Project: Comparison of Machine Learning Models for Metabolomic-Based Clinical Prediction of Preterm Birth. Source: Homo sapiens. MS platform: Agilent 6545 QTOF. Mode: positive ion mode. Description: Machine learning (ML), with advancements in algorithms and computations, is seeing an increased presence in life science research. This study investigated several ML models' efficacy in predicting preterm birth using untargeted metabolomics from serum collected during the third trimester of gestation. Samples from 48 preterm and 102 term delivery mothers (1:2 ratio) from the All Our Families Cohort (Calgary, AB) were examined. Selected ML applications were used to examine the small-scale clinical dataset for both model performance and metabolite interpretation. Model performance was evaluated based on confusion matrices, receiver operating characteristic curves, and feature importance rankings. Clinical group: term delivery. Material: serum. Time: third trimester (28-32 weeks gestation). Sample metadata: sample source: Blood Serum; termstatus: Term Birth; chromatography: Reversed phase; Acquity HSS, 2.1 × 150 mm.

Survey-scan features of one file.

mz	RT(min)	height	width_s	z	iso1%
211.098	5.23	6.3e2	2	-	-
115.963	5.23	5.0e2	110	-	-
291.112	5.24	1.9e3	11	-	-
194.117	5.24	1.1e3	4	-	-
207.159	5.24	1.6e3	11	-	-
135.080	5.24	6.8e2	5	-	-
209.114	5.25	1.9e3	13	-	-
316.172	5.25	1.1e3	5	-	-
589.311	5.25	9.6e2	5	2	55
217.107	5.25	6.8e2	4	-	-
709.775	5.26	1.6e3	4	2	74
698.785	5.26	1.5e3	3	2	82
720.766	5.26	1.3e3	3	2	84
717.758	5.26	1.3e3	4	2	73
266.174	5.26	5.6e2	4	-	-
317.192	5.26	2.9e3	9	-	-
123.057	5.26	9.7e2	10	-	-
211.132	5.26	6.2e2	17	-	-
327.177	5.26	5.8e2	11	-	-
283.114	5.27	3.3e3	4	1	11
428.229	5.27	1.1e3	3	2	42
299.182	5.27	7.4e2	7	-	-
243.120	5.27	9.2e2	7	-	-
710.775	5.27	5.9e2	5	-	-
241.141	5.27	5.4e2	15	-	-
279.120	5.28	2.0e3	6	-	-
297.130	5.28	2.6e3	5	1	14
209.078	5.28	9.5e2	5	-	-
222.110	5.28	7.9e2	3	-	-
155.107	5.28	5.4e2	9	-	-
321.130	5.29	1.6e3	7	-	-
627.354	5.29	5.3e2	3	-	-
386.240	5.29	7.6e2	5	-	-
295.151	5.30	3.6e3	10	1	14
231.158	5.30	2.3e3	3	1	15
208.130	5.30	2.2e3	5	-	-
206.115	5.30	1.7e3	3	-	-
144.062	5.30	6.2e2	3	-	-
343.172	5.30	2.7e3	6	1	15
329.156	5.31	1.1e3	6	-	-
611.324	5.31	1.1e3	3	-	-
186.149	5.31	6.4e2	8	-	-
611.825	5.33	5.9e2	4	-	-
331.171	5.33	6.3e2	12	-	-
218.094	5.33	6.2e2	4	-	-
450.241	5.34	1.1e3	4	2	49
288.126	5.34	5.6e2	3	-	-
223.094	5.34	3.4e3	8	1	13
231.023	5.34	2.5e3	3	-	-
267.156	5.34	1.7e3	4	1	15
265.104	5.34	1.1e3	6	-	-
449.234	5.34	9.7e2	7	-	-
200.128	5.34	5.7e2	4	-	-
245.114	5.35	1.8e3	4	-	-
633.336	5.35	8.9e2	4	2	67
221.114	5.36	3.7e3	4	1	13
325.125	5.37	2.0e3	4	1	18
153.091	5.38	2.2e3	11	-	-
249.109	5.38	2.0e3	6	1	15
293.135	5.38	1.6e3	10	1	16
266.047	5.38	1.1e3	8	-	-
163.073	5.38	7.6e2	3	-	-
385.159	5.38	6.6e2	6	-	-
125.541	5.39	2.8e3	12	-	-
208.064	5.39	6.1e2	9	-	-
275.088	5.39	5.2e2	4	-	-
209.048	5.39	1.8e3	9	-	-
167.038	5.39	5.9e2	10	-	-
277.141	5.40	1.2e3	4	-	-
655.350	5.40	7.3e2	5	2	60
472.256	5.40	6.9e2	3	2	47
207.099	5.40	2.6e3	4	-	-
272.185	5.41	1.2e3	4	-	-
112.084	5.41	1.2e3	9	-	-
197.117	5.42	1.3e3	3	-	-
311.146	5.42	1.1e3	7	-	-
213.121	5.42	1.4e3	4	-	-
524.310	5.42	5.2e2	7	-	-
638.724	5.43	3.4e3	3	2	66
619.750	5.43	3.0e3	3	2	67
630.741	5.43	1.4e3	3	2	75
646.710	5.43	1.1e3	4	2	59
183.101	5.43	7.2e2	5	-	-
641.731	5.43	5.5e2	3	2	67
197.078	5.43	1.6e3	3	-	-
523.307	5.44	2.4e3	7	-	-
127.538	5.44	6.7e2	4	-	-
677.362	5.44	5.9e2	5	-	-
163.133	5.45	3.6e3	3	-	-
121.556	5.45	8.4e2	3	-	-
283.114	5.46	1.3e3	5	-	-
247.088	5.46	1.3e3	3	-	-
373.182	5.46	1.1e3	3	-	-
101.043	5.46	6.5e2	4	-	-
107.070	5.46	5.8e2	3	-	-
221.078	5.47	2.7e3	5	-	-
425.300	5.47	1.9e3	3	1	26
493.260	5.47	6.8e2	7	-	-
494.268	5.47	6.5e2	4	-	-
299.182	5.47	6.6e2	12	-	-
241.104	5.48	2.2e3	5	-	-
183.081	5.48	6.0e2	4	-	-
359.008	5.48	5.5e2	4	-	-
241.204	5.48	2.0e3	4	2	34
223.169	5.48	2.0e3	3	-	-
287.146	5.49	2.7e3	3	1	14
213.049	5.49	1.0e3	4	-	-
123.080	5.50	2.8e3	4	-	-
279.120	5.50	2.1e3	9	1	16
343.172	5.50	1.8e3	5	1	19
155.060	5.50	5.9e2	3	-	-
397.152	5.50	5.5e2	2	-	-
171.102	5.50	3.0e3	4	1	11
253.105	5.50	1.6e3	6	-	-
125.096	5.50	1.4e3	5	-	-
182.190	5.50	8.8e2	3	-	-
199.081	5.50	7.6e2	4	-	-
291.180	5.50	7.0e2	3	-	-
259.120	5.50	6.3e2	3	-	-
95.086	5.50	6.3e2	4	-	-
335.143	5.50	6.0e2	3	-	-
165.067	5.50	6.0e2	5	-	-
437.145	5.50	5.5e2	2	-	-
139.006	5.51	1.8e3	4	-	-
421.180	5.51	1.3e3	3	-	-
180.033	5.51	9.2e2	4	-	-
403.169	5.51	6.9e2	3	-	-
603.267	5.51	6.3e2	2	-	-
160.057	5.51	5.6e2	4	-	-
214.143	5.51	5.6e2	4	-	-
208.086	5.51	3.7e3	2	2	19
415.163	5.51	2.7e3	2	-	-
284.057	5.51	2.6e3	4	1	14
406.248	5.51	1.3e3	8	-	-
268.085	5.51	1.1e3	4	-	-
283.050	5.51	1.0e3	3	-	-
135.048	5.51	8.8e2	4	-	-
431.135	5.51	8.2e2	3	-	-
243.032	5.51	7.2e2	3	-	-
247.093	5.52	7.3e2	5	-	-
251.087	5.52	7.0e2	4	-	-
109.064	5.52	6.7e2	7	-	-
196.006	5.52	5.6e2	4	-	-
465.206	5.52	5.6e2	3	-	-
516.282	5.53	5.6e2	3	-	-
230.098	5.53	5.6e2	4	-	-
215.127	5.54	3.0e3	4	1	11
567.334	5.54	1.7e3	6	1	24
233.138	5.54	1.6e3	3	-	-
277.102	5.54	1.6e3	5	-	-
156.559	5.54	1.3e3	4	-	-
375.198	5.54	8.5e2	9	-	-
345.187	5.54	7.9e2	11	-	-
291.119	5.55	9.8e2	5	-	-
154.123	5.55	8.1e2	4	-	-
225.146	5.56	8.2e2	5	-	-
101.060	5.58	1.3e3	7	-	-
160.991	5.58	1.2e3	3	-	-
208.035	5.58	5.3e2	3	-	-
202.017	5.58	9.8e2	4	-	-
137.054	5.58	6.4e2	4	-	-
537.287	5.58	5.4e2	7	-	-
241.068	5.59	2.8e3	4	-	-
283.151	5.59	1.8e3	4	-	-
217.990	5.59	1.0e3	4	-	-
103.955	5.59	5.0e2	62	-	-
267.120	5.59	2.2e3	12	-	-
235.154	5.59	1.5e3	7	-	-
450.274	5.60	1.1e3	8	-	-
197.115	5.60	1.1e3	5	-	-
611.359	5.61	9.0e2	6	-	-
209.093	5.61	5.6e2	2	-	-
205.083	5.62	3.2e3	4	1	10
245.174	5.62	8.3e2	3	-	-
208.130	5.62	6.3e2	6	-	-
271.115	5.63	2.4e3	4	1	13
235.093	5.63	1.5e3	5	-	-
281.099	5.63	1.3e3	12	-	-
238.142	5.63	1.1e3	4	-	-
307.151	5.63	9.9e2	6	-	-
71.085	5.63	8.8e2	4	-	-
172.028	5.63	1.7e3	4	-	-
218.087	5.63	1.7e3	3	-	-
291.051	5.63	7.2e2	3	-	-
296.156	5.63	7.0e2	2	-	-
117.091	5.63	6.5e2	3	-	-
211.099	5.63	6.4e2	2	-	-
156.068	5.63	5.6e2	5	-	-
401.183	5.63	5.3e2	3	-	-
209.079	5.63	5.2e2	6	-	-
434.158	5.63	5.1e2	2	-	-
305.161	5.64	3.7e3	2	2	26
213.110	5.64	3.5e3	4	1	12
217.081	5.64	3.0e3	3	-	-
191.128	5.64	2.2e3	3	-	-
99.080	5.64	2.1e3	4	-	-
109.101	5.64	1.3e3	5	-	-
292.069	5.64	1.3e3	4	-	-
161.065	5.64	1.3e3	3	-	-
465.200	5.64	1.1e3	3	-	-
201.097	5.64	9.9e2	4	-	-
202.113	5.64	8.5e2	2	-	-
155.107	5.64	7.2e2	5	-	-
136.056	5.64	6.8e2	3	-	-
127.112	5.65	6.5e2	5	-	-
126.549	5.65	7.8e2	9	-	-
177.088	5.66	1.9e3	4	-	-
167.117	5.66	8.8e2	5	-	-
419.224	5.66	8.5e2	11	-	-
184.206	5.66	8.0e2	4	-	-
303.119	5.66	6.6e2	4	-	-
186.221	5.67	1.0e3	5	-	-
191.031	5.67	8.0e2	3	-	-
273.120	5.67	6.9e2	4	-	-
321.043	5.67	5.1e2	3	-	-
234.112	5.67	2.2e3	3	-	-
205.133	5.67	5.6e2	3	-	-
235.130	5.68	6.9e2	4	-	-
188.107	5.68	5.3e2	3	-	-
122.096	5.69	8.1e2	4	-	-
220.130	5.70	7.9e2	4	-	-
181.121	5.70	7.1e2	4	-	-
488.341	5.70	5.4e2	8	-	-
142.122	5.70	5.6e2	6	-	-
269.136	5.71	2.7e3	5	1	14
475.206	5.71	1.1e3	3	-	-
207.159	5.73	1.3e3	3	-	-
267.156	5.73	1.2e3	4	-	-
176.070	5.74	7.1e2	3	-	-
139.112	5.74	5.0e2	15	-	-
263.125	5.74	8.2e2	14	-	-
280.165	5.74	5.7e2	3	-	-
151.070	5.76	1.0e3	4	-	-
91.504	5.76	7.0e2	10	-	-
227.164	5.76	6.0e2	3	-	-
250.141	5.76	5.9e2	6	-	-
263.185	5.76	5.6e2	3	-	-
245.174	5.77	3.3e3	3	1	14
153.128	5.77	1.3e3	4	-	-
135.117	5.77	7.7e2	2	-	-
309.226	5.77	6.7e2	6	-	-
224.127	5.77	6.3e2	4	-	-
355.125	5.77	2.5e3	3	1	18
463.250	5.77	9.8e2	8	-	-
301.117	5.77	9.5e2	3	-	-
315.176	5.77	5.4e2	8	-	-
227.126	5.77	5.0e2	9	-	-
183.078	5.78	3.1e3	4	-	-
98.984	5.79	1.3e3	4	-	-
310.201	5.79	5.4e2	4	-	-
537.323	5.80	3.8e3	8	-	-
357.187	5.80	3.1e3	6	1	18
90.507	5.80	1.4e3	125	-	-
164.070	5.80	8.7e2	3	-	-
507.276	5.80	5.9e2	11	-	-
169.086	5.81	9.4e2	21	-	-
309.130	5.81	7.5e2	9	-	-
203.104	5.81	6.7e2	3	-	-
200.128	5.81	1.2e3	3	-	-
314.232	5.81	1.0e3	3	-	-
538.326	5.81	8.3e2	7	-	-
238.142	5.81	8.2e2	3	-	-
241.140	5.82	2.3e3	5	1	14
274.141	5.82	1.3e3	4	-	-
251.088	5.82	2.4e3	10	1	16
172.028	5.82	1.8e3	8	-	-
205.083	5.82	1.8e3	6	-	-
327.177	5.82	1.2e3	3	-	-
225.110	5.83	1.0e3	5	-	-
290.044	5.83	9.5e2	8	-	-
246.130	5.83	7.6e2	4	-	-
299.143	5.83	6.0e2	18	-	-
140.068	5.83	5.3e2	8	-	-
311.146	5.84	3.4e3	4	1	19
281.098	5.84	2.3e3	4	1	11
217.590	5.84	1.1e3	3	-	-
403.228	5.84	1.0e3	4	-	-
296.108	5.84	8.2e2	3	-	-
189.050	5.84	5.1e2	3	-	-
212.098	5.84	2.6e3	4	-	-
425.212	5.84	2.6e3	3	1	18
229.076	5.84	1.5e3	5	-	-
297.062	5.84	1.5e3	3	-	-
263.057	5.84	1.3e3	3	-	-
273.070	5.84	1.3e3	3	-	-
469.192	5.84	6.0e2	3	-	-
456.140	5.84	5.7e2	3	-	-
432.164	5.84	5.2e2	3	-	-
334.138	5.84	5.0e2	4	-	-
297.172	5.85	3.6e3	3	2	31
202.113	5.85	2.4e3	4	2	29
343.067	5.85	2.3e3	4	-	-
321.122	5.85	2.2e3	4	1	15
419.194	5.85	2.0e3	3	1	20
219.089	5.85	1.5e3	3	2	26
107.967	5.85	9.3e2	4	-	-
298.173	5.85	7.5e2	4	-	-
332.120	5.85	7.3e2	4	-	-
217.086	5.85	7.0e2	4	-	-
331.617	5.85	6.5e2	4	-	-
245.047	5.85	6.2e2	4	-	-
533.187	5.85	5.7e2	3	-	-
307.157	5.85	2.8e3	3	2	33
223.049	5.85	1.7e3	3	-	-
155.038	5.85	1.5e3	4	-	-
324.136	5.85	1.0e3	4	2	38
360.057	5.85	1.0e3	4	-	-
117.091	5.85	9.6e2	4	-	-
327.143	5.85	8.2e2	4	-	-
203.107	5.85	6.0e2	4	-	-
312.649	5.85	5.1e2	3	-	-
235.092	5.86	1.9e3	7	-	-
345.158	5.86	7.4e2	4	-	-
212.599	5.86	5.9e2	4	-	-
71.085	5.86	1.9e3	6	-	-
161.065	5.86	1.3e3	9	-	-
203.065	5.86	8.4e2	3	-	-
273.109	5.86	5.5e2	5	-	-
156.068	5.87	1.1e3	8	-	-
336.087	5.87	5.7e2	6	-	-
375.234	5.87	2.9e3	8	1	16
581.349	5.87	2.6e3	8	-	-
112.990	5.87	7.9e2	8	-	-
237.109	5.88	1.9e3	10	1	22
283.151	5.88	1.9e3	8	1	16
136.056	5.88	1.6e3	9	-	-
196.131	5.88	7.0e2	4	-	-
241.104	5.89	2.4e3	4	-	-
329.192	5.89	2.2e3	6	1	18
265.104	5.90	1.6e3	4	-	-
274.658	5.90	1.1e3	3	2	30
404.194	5.90	6.0e2	3	-	-
179.599	5.90	1.6e3	3	2	21
465.247	5.90	7.4e2	4	-	-
129.090	5.90	7.1e2	4	-	-
582.352	5.90	6.8e2	8	-	-
305.136	5.90	6.6e2	3	-	-
181.122	5.91	5.3e2	4	-	-
105.051	5.91	9.1e2	4	-	-
156.138	5.91	9.1e2	4	-	-
125.095	5.91	5.8e2	3	-	-
207.099	5.92	3.5e3	16	-	-
251.125	5.92	1.9e3	10	-	-
355.126	5.92	3.7e3	3	1	17
301.118	5.93	9.3e2	4	-	-
161.096	5.93	6.0e2	3	-	-
551.302	5.93	5.7e2	8	-	-
273.167	5.94	1.5e3	4	-	-
229.141	5.94	1.2e3	4	-	-
374.214	5.94	1.1e3	5	-	-
625.375	5.95	1.5e3	7	-	-
279.156	5.95	2.3e3	8	1	17
223.130	5.96	2.5e3	4	1	13
152.017	5.96	1.3e3	4	-	-
293.135	5.97	2.0e3	5	-	-
195.099	5.98	1.8e3	4	-	-
287.182	5.98	1.6e3	5	-	-
209.078	5.98	1.1e3	4	-	-
219.098	5.98	9.4e2	8	-	-
420.264	5.98	6.9e2	10	-	-
139.112	5.99	1.4e3	4	-	-
157.122	5.99	7.7e2	3	-	-
144.138	6.00	1.5e3	3	-	-
103.955	6.01	5.2e2	78	-	-
669.401	6.01	7.0e2	8	-	-
346.195	6.02	7.1e2	7	-	-
224.127	6.02	6.3e2	7	-	-
295.151	6.03	2.0e3	8	1	17
288.216	6.03	6.9e2	3	-	-
177.007	6.03	5.6e2	74	-	-
149.024	6.03	1.5e3	4	-	-
281.135	6.04	1.6e3	5	-	-
280.019	6.04	9.6e2	4	-	-
464.290	6.04	1.0e3	9	-	-
257.136	6.04	5.7e2	9	-	-
271.151	6.05	1.8e3	6	-	-
237.109	6.05	1.6e3	7	1	17
181.122	6.05	9.0e2	4	-	-
295.189	6.07	6.4e2	3	-	-
198.148	6.07	5.2e2	3	-	-
309.130	6.08	1.7e3	5	-	-
261.108	6.08	1.4e3	6	-	-
368.209	6.08	8.5e2	7	-	-
177.148	6.08	8.1e2	5	-	-
313.161	6.08	5.9e2	10	-	-
223.093	6.08	2.5e3	4	1	11
163.568	6.09	3.4e3	4	2	16
247.153	6.09	3.3e3	4	1	12
537.263	6.09	6.7e2	3	-	-
291.118	6.09	3.6e3	4	1	11
143.054	6.09	1.8e3	3	-	-
317.192	6.09	8.3e2	3	-	-
142.122	6.10	6.0e2	6	-	-
301.072	6.10	5.8e2	4	-	-
237.146	6.11	1.4e3	7	-	-
236.126	6.11	1.3e3	3	-	-
251.125	6.11	2.3e3	6	1	15
319.114	6.11	5.3e2	8	-	-
239.088	6.12	2.8e3	4	-	-
239.162	6.12	2.0e3	4	-	-
